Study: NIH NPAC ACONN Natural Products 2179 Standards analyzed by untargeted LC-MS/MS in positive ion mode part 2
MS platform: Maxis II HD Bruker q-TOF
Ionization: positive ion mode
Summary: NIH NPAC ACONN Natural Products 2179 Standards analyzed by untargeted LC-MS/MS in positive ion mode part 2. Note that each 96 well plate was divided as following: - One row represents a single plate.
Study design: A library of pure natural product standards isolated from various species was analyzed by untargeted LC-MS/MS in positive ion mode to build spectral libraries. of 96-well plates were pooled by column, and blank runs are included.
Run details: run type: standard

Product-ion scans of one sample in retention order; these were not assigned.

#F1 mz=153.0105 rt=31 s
VS (>50%) at m/z 97.0070.
S (20-50%) at m/z 78.9953, 101.0138, 109.0115, 110.0195, 123.0084, 141.0154.
M (5-20%) at m/z 88.9919, 90.9792, 104.9971, 108.9897, 118.0197, 122.9690, 140.9795.

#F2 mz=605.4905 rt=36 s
VS (>50%) at m/z 152.9469, 170.9578, 545.4893.
S (20-50%) at m/z 155.9348, 188.9691.
M (5-20%) at m/z 137.9235, 173.9450, 247.9339, 321.9339, 545.9875, 546.4835, 565.9618, 566.4848, 575.4895.

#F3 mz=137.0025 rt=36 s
VS (>50%) at m/z 77.9870, 86.9923, 95.0095, 95.9980.
S (20-50%) at m/z 86.0019, 104.0146.
M (5-20%) at m/z 87.9282, 97.0055, 99.0040, 116.0049, 118.9459, 125.0102.
W (<5%) at m/z 71.0105, 118.9911.

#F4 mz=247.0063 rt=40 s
VS (>50%) at m/z 159.0071, 186.9296, 187.0016.
S (20-50%) at m/z 124.9998, 140.9963, 143.0120, 143.9841, 153.8954, 168.9187, 168.9910, 171.9042.
M (5-20%) at m/z 90.9039, 108.9137, 125.9736.

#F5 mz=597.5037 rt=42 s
VS (>50%) at m/z 528.4988.
S (20-50%) at m/z 170.9629, 519.4885, 545.4907.
M (5-20%) at m/z 136.9780, 137.9212, 154.9865, 321.9270, 442.4939, 472.4891, 529.0007, 537.4994, 537.9951, 546.0058.

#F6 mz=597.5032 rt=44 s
VS (>50%) at m/z 528.4958.
S (20-50%) at m/z 528.9977.
M (5-20%) at m/z 136.9770, 170.9568, 250.9170, 321.9355, 433.9439, 451.4958, 472.4848, 507.4910, 519.9897, 537.5016, 545.4871, 545.9561.

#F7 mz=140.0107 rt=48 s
VS (>50%) at m/z 97.0075.
S (20-50%) at m/z 80.9908, 99.0037, 119.0144, 124.9623.
M (5-20%) at m/z 78.9960, 97.9913, 101.9951, 102.9940, 106.9501, 108.9821, 120.0129, 125.9675, 126.9830.

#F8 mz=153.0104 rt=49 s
VS (>50%) at m/z 97.0094, 110.0201.
S (20-50%) at m/z 78.9970, 101.0137, 109.0124, 118.0175, 140.9814.
M (5-20%) at m/z 90.9472, 104.9957, 108.9871, 123.0090, 141.0179, 141.9906, 150.9540.

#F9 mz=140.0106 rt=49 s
VS (>50%) at m/z 97.0069, 99.0030.
S (20-50%) at m/z 78.9950, 119.0141, 124.9659.
M (5-20%) at m/z 88.9916, 92.9749, 106.0107, 108.9460, 110.0080, 113.0166, 120.0221, 125.0011, 125.9620.

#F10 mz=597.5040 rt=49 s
VS (>50%) at m/z 528.4976.
S (20-50%) at m/z 519.4908, 529.0014.
M (5-20%) at m/z 136.9745, 152.9480, 154.9802, 170.9585, 415.9248, 442.5015, 451.9967, 507.5032, 519.9942, 528.4458, 537.5079.

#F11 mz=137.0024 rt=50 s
VS (>50%) at m/z 86.9923, 95.0083, 95.9986, 104.0137.
S (20-50%) at m/z 86.0035.
M (5-20%) at m/z 76.9992, 77.9863, 87.9288, 87.9959, 97.0047, 102.9911, 116.0069, 120.9660.
W (<5%) at m/z 78.9816.

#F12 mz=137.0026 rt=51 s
VS (>50%) at m/z 86.9928, 95.0095.
S (20-50%) at m/z 77.9887, 86.0020, 95.9996, 104.0149, 116.0063.
M (5-20%) at m/z 87.9318, 87.9977, 97.0060, 102.9560.
W (<5%) at m/z 78.0655, 78.9961, 90.9495.

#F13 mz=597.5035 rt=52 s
VS (>50%) at m/z 528.4955.
S (20-50%) at m/z 519.4957, 529.0004.
M (5-20%) at m/z 152.9470, 154.9834, 170.9573, 256.9624, 321.9354, 442.4759, 451.4984, 451.9969, 528.8286, 545.4905, 565.9619.

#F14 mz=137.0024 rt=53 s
VS (>50%) at m/z 86.9923, 95.0092.
S (20-50%) at m/z 77.9875, 86.0016, 95.9983, 104.0139.
M (5-20%) at m/z 86.9744, 87.9289, 97.0045, 102.9512, 105.0050, 116.0046, 125.0119.
W (<5%) at m/z 108.9590.

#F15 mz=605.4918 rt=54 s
VS (>50%) at m/z 170.9574, 545.4893.
S (20-50%) at m/z 152.9475, 155.9355.
M (5-20%) at m/z 123.9898, 137.9230, 168.9620, 172.9511, 173.9463, 188.9689, 545.9904, 565.9692, 566.4863, 575.4974.

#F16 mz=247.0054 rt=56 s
VS (>50%) at m/z 143.0129, 159.0069, 186.9275.
S (20-50%) at m/z 90.9028, 124.9990, 140.9970, 143.9821, 153.8941, 168.9195, 168.9930, 171.9051, 187.0015.
M (5-20%) at m/z 126.9248, 189.9138.

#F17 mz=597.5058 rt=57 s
VS (>50%) at m/z 528.4981.
S (20-50%) at m/z 519.4923, 529.0106, 529.4955, 537.5027.
M (5-20%) at m/z 170.9577, 172.9929, 395.4816, 474.9231, 498.4989, 507.4854, 520.7211, 545.4994, 565.9721.

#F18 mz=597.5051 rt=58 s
VS (>50%) at m/z 528.4970.
S (20-50%) at m/z 519.4930, 529.0023.
M (5-20%) at m/z 136.9765, 152.9474, 154.9859, 170.9606, 172.9954, 498.4831, 519.3315, 529.5098, 537.5124, 545.4854, 565.9765.

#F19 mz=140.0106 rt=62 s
VS (>50%) at m/z 78.9960, 97.0058, 99.0046.
S (20-50%) at m/z 117.0166.
M (5-20%) at m/z 76.9648, 80.9910, 99.9896, 106.0121, 110.0087, 110.9857, 111.9554, 116.9946, 122.9844, 125.9726.

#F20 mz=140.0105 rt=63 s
VS (>50%) at m/z 97.0065.
S (20-50%) at m/z 78.9943, 80.9892, 88.9950, 124.9632.
M (5-20%) at m/z 90.9795, 104.9588, 106.9597, 108.9717, 108.9974, 117.0134, 119.0172, 122.9561, 125.0326.

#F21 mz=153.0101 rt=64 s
VS (>50%) at m/z 97.0076.
S (20-50%) at m/z 101.0137, 118.0164, 140.9803, 141.9903.
M (5-20%) at m/z 79.0217, 88.9912, 108.9888, 109.0110, 123.0081, 123.9749, 132.0148, 139.0013, 141.0150.

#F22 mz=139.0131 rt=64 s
VS (>50%) at m/z 97.0068.
S (20-50%) at m/z 78.9962, 122.9678.
M (5-20%) at m/z 86.9993, 88.9893, 90.9801, 95.9908, 99.0031, 109.9990, 118.0160, 123.9760.
W (<5%) at m/z 76.9588, 87.9944, 109.0106.

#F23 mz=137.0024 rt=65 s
VS (>50%) at m/z 86.0030, 86.9932, 95.0088, 95.9983, 104.0147.
S (20-50%) at m/z 77.9856.
M (5-20%) at m/z 87.9990, 89.9965, 95.9689, 97.0050, 99.9844, 108.0088, 116.0061, 120.9617.

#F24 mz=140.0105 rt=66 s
VS (>50%) at m/z 97.0066, 99.0023.
S (20-50%) at m/z 101.9897, 125.0006.
M (5-20%) at m/z 78.9945, 80.9915, 88.9908, 94.9751, 109.0123, 117.0137, 122.0174, 122.9671, 124.9628, 125.9754.

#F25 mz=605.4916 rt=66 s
VS (>50%) at m/z 170.9583, 545.4915.
S (20-50%) at m/z 152.9466, 188.9697, 545.9924.
M (5-20%) at m/z 137.9264, 155.9354, 171.9612, 247.9330, 489.4748, 536.4865, 546.4908, 565.9614, 575.4977.

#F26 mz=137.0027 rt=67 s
VS (>50%) at m/z 86.9927, 95.0095, 95.9991, 104.0148.
S (20-50%) at m/z 116.0065.
M (5-20%) at m/z 71.0092, 77.9881, 78.9882, 86.0004, 87.9945, 99.0054, 101.9986, 125.0083.
W (<5%) at m/z 77.9741.

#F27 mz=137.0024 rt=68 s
VS (>50%) at m/z 86.9929, 95.0098, 95.9989.
S (20-50%) at m/z 77.9859, 104.0137.
M (5-20%) at m/z 78.9984, 85.9948, 87.9152, 87.9985, 97.0055, 105.0033, 108.0151, 116.0072, 125.0123.

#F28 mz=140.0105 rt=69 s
VS (>50%) at m/z 78.9947, 97.0073, 99.0032, 124.9657.
S (20-50%) at m/z 98.9777, 99.9855, 101.9958, 105.9941, 108.9904, 109.0087, 110.0089, 119.0190, 125.0008.
M (5-20%) at m/z 117.0146.

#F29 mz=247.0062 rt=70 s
VS (>50%) at m/z 143.0108, 159.0077, 186.9272, 187.0011.
S (20-50%) at m/z 143.9819, 153.8928, 171.9054.
M (5-20%) at m/z 90.9038, 108.9145, 125.0015, 141.0000, 168.9181, 168.9900, 189.9143.

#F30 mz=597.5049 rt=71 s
VS (>50%) at m/z 528.4957.
S (20-50%) at m/z 519.4976.
M (5-20%) at m/z 136.9769, 154.9852, 175.9837, 247.9314, 320.9239, 451.4923, 507.5062, 529.0043, 530.0008, 537.4824, 545.4836, 565.9669.

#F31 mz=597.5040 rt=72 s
VS (>50%) at m/z 528.4985.
S (20-50%) at m/z 519.4929.
M (5-20%) at m/z 154.9851, 168.9826, 170.9551, 243.9355, 247.9421, 453.9414, 519.4473, 528.9990, 529.4994, 537.5058, 538.0068, 545.4810.

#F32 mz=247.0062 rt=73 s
VS (>50%) at m/z 159.0076, 186.9282, 187.0020.
S (20-50%) at m/z 90.9034, 125.0015, 140.9965, 143.0117, 143.9842, 153.8938, 168.9175, 168.9942, 171.9059, 189.9164.
M (5-20%) at m/z 126.9226.

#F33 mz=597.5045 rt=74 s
VS (>50%) at m/z 528.4973.
S (20-50%) at m/z 498.4993, 519.4915, 528.9960.
M (5-20%) at m/z 154.9862, 247.9338, 451.9898, 507.4898, 529.5007, 537.5010, 538.0106, 545.4810, 545.9850, 565.9560.

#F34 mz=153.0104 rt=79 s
VS (>50%) at m/z 97.0079.
S (20-50%) at m/z 78.9958, 101.0140, 104.9938, 106.9733, 108.9953, 109.0108, 110.0180, 118.0191, 123.0094, 140.9809, 141.0177, 141.9886.
M (5-20%) at m/z 79.0186.

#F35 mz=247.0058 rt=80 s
VS (>50%) at m/z 159.0071, 186.9294.
S (20-50%) at m/z 90.9025, 125.0012, 143.0132, 143.9843, 153.8956, 168.9190, 168.9907, 171.9047, 187.0030.
M (5-20%) at m/z 108.9145, 140.9967, 217.8098.

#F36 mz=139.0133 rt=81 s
VS (>50%) at m/z 78.9960, 97.0073.
M (5-20%) at m/z 77.9879, 79.0194, 88.9911, 102.9951, 104.9590, 118.0169, 120.0307, 122.9653.
W (<5%) at m/z 87.9998, 91.9876, 106.0106, 120.9756.

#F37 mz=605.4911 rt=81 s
VS (>50%) at m/z 170.9583, 545.4891.
S (20-50%) at m/z 137.9235, 152.9469, 155.9344, 188.9673, 575.4903.
M (5-20%) at m/z 172.9579, 173.9449, 247.9309, 527.4648, 544.4893, 545.9894, 566.4814.

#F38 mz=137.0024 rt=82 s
VS (>50%) at m/z 86.9921, 95.0085, 95.9992.
S (20-50%) at m/z 77.9890, 104.0151.
M (5-20%) at m/z 86.0025, 90.9463, 116.0053, 125.0112.
W (<5%) at m/z 73.9813, 74.0156, 79.0207, 86.0518, 120.9647.

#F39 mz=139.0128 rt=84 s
VS (>50%) at m/z 78.9953, 97.0064.
S (20-50%) at m/z 88.9918.
M (5-20%) at m/z 79.0153, 80.9943, 95.0090, 99.0018, 103.9740, 104.9633, 115.0203, 117.0002, 120.9920, 122.9680, 124.9666.

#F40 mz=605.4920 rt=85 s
VS (>50%) at m/z 170.9576, 545.4907.
S (20-50%) at m/z 152.9465, 188.9683, 545.9912.
M (5-20%) at m/z 153.9442, 155.9340, 171.9589, 321.9233, 536.4860, 546.4858, 565.9422, 566.4900, 575.4891.

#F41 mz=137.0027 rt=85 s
VS (>50%) at m/z 86.0015, 86.9936, 95.0080, 95.9990.
S (20-50%) at m/z 77.9881, 104.0138, 116.0065.
M (5-20%) at m/z 77.0010, 78.0142, 95.0887, 97.0040, 98.0052, 108.0099, 108.9928.

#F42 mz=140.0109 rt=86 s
VS (>50%) at m/z 97.0069, 99.0048, 124.9671.
S (20-50%) at m/z 90.9934, 110.0080.
M (5-20%) at m/z 78.9983, 97.0691, 98.0674, 101.9882, 110.9881, 117.0186, 118.0158, 125.0035, 127.9353.

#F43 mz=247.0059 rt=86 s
VS (>50%) at m/z 159.0074, 171.9040, 187.0023.
S (20-50%) at m/z 125.0009, 140.9970, 143.0121, 153.8948, 168.9921, 186.9276.
M (5-20%) at m/z 108.9135, 126.9232, 143.9828, 168.9185, 189.9164.

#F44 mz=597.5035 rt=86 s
VS (>50%) at m/z 528.4968.
S (20-50%) at m/z 519.4913.
M (5-20%) at m/z 136.9802, 154.9858, 170.9551, 170.9813, 247.9407, 321.9374, 527.6570, 529.0127, 529.4976, 538.0008, 545.9466, 565.9690.

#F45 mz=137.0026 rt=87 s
VS (>50%) at m/z 86.9922, 95.0099, 95.9985.
S (20-50%) at m/z 77.9880, 86.0028, 104.0134.
M (5-20%) at m/z 75.8941, 76.9890, 97.0029, 105.0041, 108.0095, 116.0044.
W (<5%) at m/z 80.9587, 99.0054.

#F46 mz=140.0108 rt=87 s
VS (>50%) at m/z 78.9976, 88.9874, 97.0074, 124.9677.
S (20-50%) at m/z 99.0002, 110.0071, 115.0189, 117.0148, 119.0159, 122.9817, 123.9921.
M (5-20%) at m/z 125.0016.

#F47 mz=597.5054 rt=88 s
VS (>50%) at m/z 528.4941.
S (20-50%) at m/z 154.9856, 519.4897, 528.9909.
M (5-20%) at m/z 152.9450, 247.9309, 254.9768, 395.4859, 472.9972, 473.9447, 498.5000, 537.4985, 545.9567, 565.9780.

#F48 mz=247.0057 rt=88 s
VS (>50%) at m/z 143.0131, 159.0074, 186.9279, 187.0020.
S (20-50%) at m/z 143.9850, 168.9917, 171.9071.
M (5-20%) at m/z 90.9034, 125.9728, 140.9966, 153.8932, 168.9156, 171.9769, 189.9167.

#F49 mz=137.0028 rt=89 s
VS (>50%) at m/z 86.9928, 95.0107, 95.9988, 104.0150.
S (20-50%) at m/z 77.9873, 86.0040, 97.0029.
M (5-20%) at m/z 74.0649, 76.9979, 78.0139, 80.0132, 91.9762, 105.0052, 116.0079.

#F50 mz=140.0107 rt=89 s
VS (>50%) at m/z 97.0086.
S (20-50%) at m/z 119.0173.
M (5-20%) at m/z 78.9901, 81.0005, 88.1251, 90.9959, 99.0035, 101.9962, 107.9471, 109.0042, 110.0108, 116.9643, 117.0098, 124.9606.

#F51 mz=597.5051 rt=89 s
VS (>50%) at m/z 528.4973.
S (20-50%) at m/z 519.4897, 528.9999.
M (5-20%) at m/z 136.9767, 170.9615, 451.4971, 472.4892, 489.5027, 498.5007, 529.4954, 537.5018, 538.0040, 546.4926, 565.9656.

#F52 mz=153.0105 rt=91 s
VS (>50%) at m/z 97.0087.
S (20-50%) at m/z 78.9981, 123.0066, 141.0159.
M (5-20%) at m/z 79.0193, 90.9801, 101.0137, 104.9984, 109.0084, 110.0197, 122.9655, 138.9514, 138.9927, 140.9820.

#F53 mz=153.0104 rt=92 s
VS (>50%) at m/z 78.9967, 97.0080.
S (20-50%) at m/z 72.9375, 79.0189, 88.9929, 101.0149, 108.9892, 123.0066, 139.0000, 140.9812, 141.0182, 141.9861.
M (5-20%) at m/z 87.0013, 95.0348.

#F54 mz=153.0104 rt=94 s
VS (>50%) at m/z 97.0076.
S (20-50%) at m/z 78.9958, 101.0133, 140.9807, 141.0166, 141.9894.
M (5-20%) at m/z 88.9904, 105.9176, 106.9776, 108.9923, 109.0112, 110.0201, 118.0194, 123.0087.

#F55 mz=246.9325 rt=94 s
VS (>50%) at m/z 143.0118, 159.0068, 186.9280, 187.0026.
S (20-50%) at m/z 90.9036, 140.9968, 143.9843, 153.8937, 168.9184, 168.9913, 171.9030.
M (5-20%) at m/z 125.0022, 189.9168, 204.9411.

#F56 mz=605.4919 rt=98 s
VS (>50%) at m/z 152.9486, 170.9581, 545.4860.
S (20-50%) at m/z 155.9351, 545.9932, 575.4933.
M (5-20%) at m/z 137.9216, 171.9591, 172.9517, 188.9648, 245.9369, 247.9372, 566.4884, 566.9841.

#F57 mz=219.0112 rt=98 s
VS (>50%) at m/z 159.0081.
S (20-50%) at m/z 143.9826.
M (5-20%) at m/z 125.9717, 126.9637, 127.9723, 134.9583, 140.9941, 145.9643, 145.9798, 158.9493, 219.0152.
W (<5%) at m/z 96.9990, 100.0029, 201.0027.

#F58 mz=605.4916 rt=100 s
VS (>50%) at m/z 152.9492, 170.9574, 545.4871.
S (20-50%) at m/z 155.9336, 188.9685, 536.4821, 545.9957, 575.4879.
M (5-20%) at m/z 137.9233, 168.9590, 173.9475, 247.9310, 566.4849, 566.9538.

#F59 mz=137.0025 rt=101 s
VS (>50%) at m/z 86.9936, 95.0094, 95.9992.
S (20-50%) at m/z 77.9876, 86.0039, 104.0146.
M (5-20%) at m/z 75.0124, 76.9977, 85.9879, 87.9292, 96.9996, 102.9527, 116.0067, 120.9615.

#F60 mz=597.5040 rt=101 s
VS (>50%) at m/z 528.4978.
S (20-50%) at m/z 154.9863, 519.4921, 528.9954, 537.5063.
M (5-20%) at m/z 136.9758, 137.9291, 170.9557, 172.9993, 395.4851, 404.4859, 453.9561, 529.4895, 565.9601.

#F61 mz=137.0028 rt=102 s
VS (>50%) at m/z 86.9923, 95.0090, 95.9988.
S (20-50%) at m/z 86.0037, 104.0141.
M (5-20%) at m/z 77.9889, 116.0066.
W (<5%) at m/z 84.9625, 87.9823, 97.0037, 99.0054, 100.9864, 117.1433, 125.0100.

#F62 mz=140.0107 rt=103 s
VS (>50%) at m/z 78.9973, 97.0080, 99.0074.
S (20-50%) at m/z 80.9894, 117.0144, 122.9818, 124.9649, 125.9764.
M (5-20%) at m/z 79.0193, 106.9542, 110.0105, 111.0007, 126.9785, 127.9514.

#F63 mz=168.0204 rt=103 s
VS (>50%) at m/z 100.0003, 101.9981, 108.0171.
S (20-50%) at m/z 92.9932, 109.0056, 111.0041, 138.0192.
M (5-20%) at m/z 83.9829, 93.9918, 101.0024, 102.9693, 102.9970, 110.0075, 120.9801.

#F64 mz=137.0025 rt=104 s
VS (>50%) at m/z 86.9927, 95.0094, 95.9986, 104.0138.
S (20-50%) at m/z 77.9885, 86.0029.
M (5-20%) at m/z 76.9979, 87.9989, 90.0716, 97.0055, 99.0038.
W (<5%) at m/z 71.0074, 87.0641, 120.9640.

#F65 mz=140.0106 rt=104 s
VS (>50%) at m/z 97.0077, 99.0042.
S (20-50%) at m/z 110.0073, 124.9639.
M (5-20%) at m/z 78.9972, 88.9927, 92.9931, 104.9590, 106.0114, 107.9477, 119.0139, 122.9861, 124.9972, 126.9985.

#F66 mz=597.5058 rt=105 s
VS (>50%) at m/z 528.4990.
S (20-50%) at m/z 519.4904, 537.4943.
M (5-20%) at m/z 136.9770, 170.9566, 172.9949, 321.9281, 333.0344, 395.4876, 451.4926, 507.4879, 529.0042, 529.4962, 565.9569.

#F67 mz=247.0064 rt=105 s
VS (>50%) at m/z 143.0109, 159.0068, 171.9040, 186.9281, 187.0024.
S (20-50%) at m/z 90.9030, 125.0022, 140.9971, 143.9843, 153.8931, 168.9174, 168.9907, 189.9157.
M (5-20%) at m/z 204.9398.

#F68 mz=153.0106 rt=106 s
VS (>50%) at m/z 78.9959, 97.0076, 101.0143, 140.9783.
S (20-50%) at m/z 109.0116, 110.0209, 118.0151, 123.0087, 141.0155, 150.9629.
M (5-20%) at m/z 74.9310, 108.9905, 122.9700, 141.9841.

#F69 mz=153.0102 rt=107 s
VS (>50%) at m/z 78.9969, 97.0073, 110.0182, 141.0146.
S (20-50%) at m/z 79.0210, 104.9956, 123.0079, 140.9787, 141.9854.
M (5-20%) at m/z 90.9780, 101.0153, 109.0114, 118.0154, 142.9822.

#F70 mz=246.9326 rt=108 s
VS (>50%) at m/z 159.0083, 171.9036, 186.9291, 187.0019.
S (20-50%) at m/z 90.9013, 140.9967, 143.0124, 143.9821, 153.8950, 168.9177, 168.9898.
M (5-20%) at m/z 108.9166, 125.0014, 189.9151.

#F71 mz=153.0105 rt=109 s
VS (>50%) at m/z 97.0078.
S (20-50%) at m/z 78.9964, 104.9961, 109.0111, 123.0073, 141.0158.
M (5-20%) at m/z 74.9266, 90.9784, 101.0095, 102.0112, 108.9916, 110.0195, 140.9803, 141.9874.

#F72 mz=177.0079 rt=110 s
VS (>50%) at m/z 95.0094.
S (20-50%) at m/z 86.0032, 104.0134.
M (5-20%) at m/z 76.9973, 77.9876, 86.9925, 96.0072, 97.0051, 108.9931, 116.0063, 117.0037, 118.0014, 125.0113, 126.0089.

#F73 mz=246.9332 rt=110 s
VS (>50%) at m/z 159.0076, 186.9292, 187.0008.
S (20-50%) at m/z 90.9040, 143.0130, 143.9839, 153.8948, 168.9173, 168.9914, 171.9057.
M (5-20%) at m/z 108.9115, 125.0017, 189.9144, 204.9373.

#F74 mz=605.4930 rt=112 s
VS (>50%) at m/z 152.9471, 170.9585, 545.4884.
S (20-50%) at m/z 155.9333, 545.9899.
M (5-20%) at m/z 95.0099, 137.9224, 153.9440, 188.9727, 247.9277, 321.9316, 433.9575, 536.4815, 575.4972.

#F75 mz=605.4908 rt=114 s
VS (>50%) at m/z 170.9577, 545.4899.
S (20-50%) at m/z 152.9475, 155.9349.
M (5-20%) at m/z 137.9239, 168.9641, 171.9632, 173.9423, 188.9667, 247.9339, 341.9391, 545.9911, 566.4888, 575.4968.

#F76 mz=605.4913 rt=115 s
VS (>50%) at m/z 170.9576, 545.4890.
S (20-50%) at m/z 152.9463, 155.9348, 545.9921.
M (5-20%) at m/z 137.9234, 150.9530, 173.9412, 188.9681, 489.4770, 546.4902, 565.9702, 566.9876, 575.4874.

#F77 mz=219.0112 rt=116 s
VS (>50%) at m/z 159.0077.
S (20-50%) at m/z 143.9821.
M (5-20%) at m/z 84.9608, 99.0018, 122.9866, 124.9875, 140.0485, 140.9926, 143.9281, 150.9500, 158.9591, 200.9975, 219.0082.
W (<5%) at m/z 98.9511.

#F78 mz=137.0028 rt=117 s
VS (>50%) at m/z 86.9929, 95.0083, 95.9989, 104.0145.
S (20-50%) at m/z 77.9874, 86.0033.
M (5-20%) at m/z 76.9928, 87.9958, 100.9399, 116.0045, 120.9635.
W (<5%) at m/z 74.0115, 80.0132, 106.9965.

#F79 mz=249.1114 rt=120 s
VS (>50%) at m/z 134.9803, 152.9911, 172.0504, 181.0545, 249.1098.
S (20-50%) at m/z 79.0199, 115.0218, 124.0297, 147.0335, 151.0064, 158.0538, 187.0297, 223.0684, 241.0755.

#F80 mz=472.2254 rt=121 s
VS (>50%) at m/z 359.1623.
S (20-50%) at m/z 246.1019, 265.0766, 283.0856, 359.6638, 360.1680, 376.1757.
M (5-20%) at m/z 137.0590, 149.0953, 191.0845, 237.0957, 241.0869, 255.1086, 358.1710.

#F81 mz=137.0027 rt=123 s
VS (>50%) at m/z 86.9935, 95.0106, 95.9992.
S (20-50%) at m/z 104.0156, 116.0074.
M (5-20%) at m/z 76.9995, 77.9858, 86.0024, 87.9952, 102.9522, 125.0112.
W (<5%) at m/z 105.0151, 118.9471, 120.9630.

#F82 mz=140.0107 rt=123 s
VS (>50%) at m/z 97.0084.
S (20-50%) at m/z 78.9960, 99.0017.
M (5-20%) at m/z 80.9915, 81.0186, 88.9943, 90.9889, 94.9947, 104.9595, 110.0089, 118.0196, 118.9925, 120.0237, 124.9643.

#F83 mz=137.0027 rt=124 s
VS (>50%) at m/z 86.9927, 95.0093, 95.9986.
S (20-50%) at m/z 77.9858, 104.0137.
M (5-20%) at m/z 86.0027, 103.9949, 105.0054.
W (<5%) at m/z 79.0208, 80.0116, 87.9255, 88.9926, 116.0078, 128.9361.

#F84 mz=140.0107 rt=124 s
VS (>50%) at m/z 97.0059, 99.0029.
S (20-50%) at m/z 78.9678, 110.0066, 122.9856, 124.9650, 125.0013.
M (5-20%) at m/z 78.9562, 78.9977, 79.0237, 86.9911, 91.9861, 115.0046, 123.9774.

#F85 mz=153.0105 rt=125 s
VS (>50%) at m/z 78.9960, 97.0084, 123.0075.
S (20-50%) at m/z 101.0129, 110.0166, 118.0157, 140.9770, 141.0173.
M (5-20%) at m/z 88.9917, 104.9961, 106.9740, 109.0121, 122.9638, 142.9955.

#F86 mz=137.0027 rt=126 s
VS (>50%) at m/z 86.9936, 95.0092, 95.9990.
S (20-50%) at m/z 77.9883, 86.0024, 104.0140.
M (5-20%) at m/z 125.0101.
W (<5%) at m/z 74.0116, 76.9877, 78.9915, 98.9805, 100.9914, 116.0059, 118.9467.

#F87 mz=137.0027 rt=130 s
VS (>50%) at m/z 95.0087, 95.9994.
S (20-50%) at m/z 86.0028, 86.9924, 104.0142.
M (5-20%) at m/z 74.9670, 77.9872, 78.0070, 116.0050.
W (<5%) at m/z 76.9967, 87.9285, 87.9975, 92.0699, 105.0035.

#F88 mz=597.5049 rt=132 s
VS (>50%) at m/z 528.4960.
S (20-50%) at m/z 519.4932.
M (5-20%) at m/z 136.9732, 137.9231, 152.9402, 155.9431, 170.9531, 250.9259, 321.9257, 519.9957, 529.0001, 529.4969, 537.5078, 566.9417.

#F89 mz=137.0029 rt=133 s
VS (>50%) at m/z 77.9874, 86.9927, 95.0092, 95.9985.
S (20-50%) at m/z 86.0049, 104.0150.
M (5-20%) at m/z 76.9968, 87.9288, 97.0020, 105.0068, 116.0053.
W (<5%) at m/z 72.9392, 83.0193, 120.9664.

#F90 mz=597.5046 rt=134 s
VS (>50%) at m/z 528.4973.
M (5-20%) at m/z 95.0081, 136.9763, 154.9893, 172.9960, 451.4967, 498.4929, 507.4981, 519.5023, 520.0044, 520.4859, 529.0026, 537.5031, 565.9669.

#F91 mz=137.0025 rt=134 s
VS (>50%) at m/z 86.9925, 95.0095, 95.9986.
S (20-50%) at m/z 77.9877, 86.0033, 87.9971, 104.0150.
M (5-20%) at m/z 97.0044, 99.0021, 116.0076.
W (<5%) at m/z 99.8689, 102.9517, 105.0131, 125.0100.
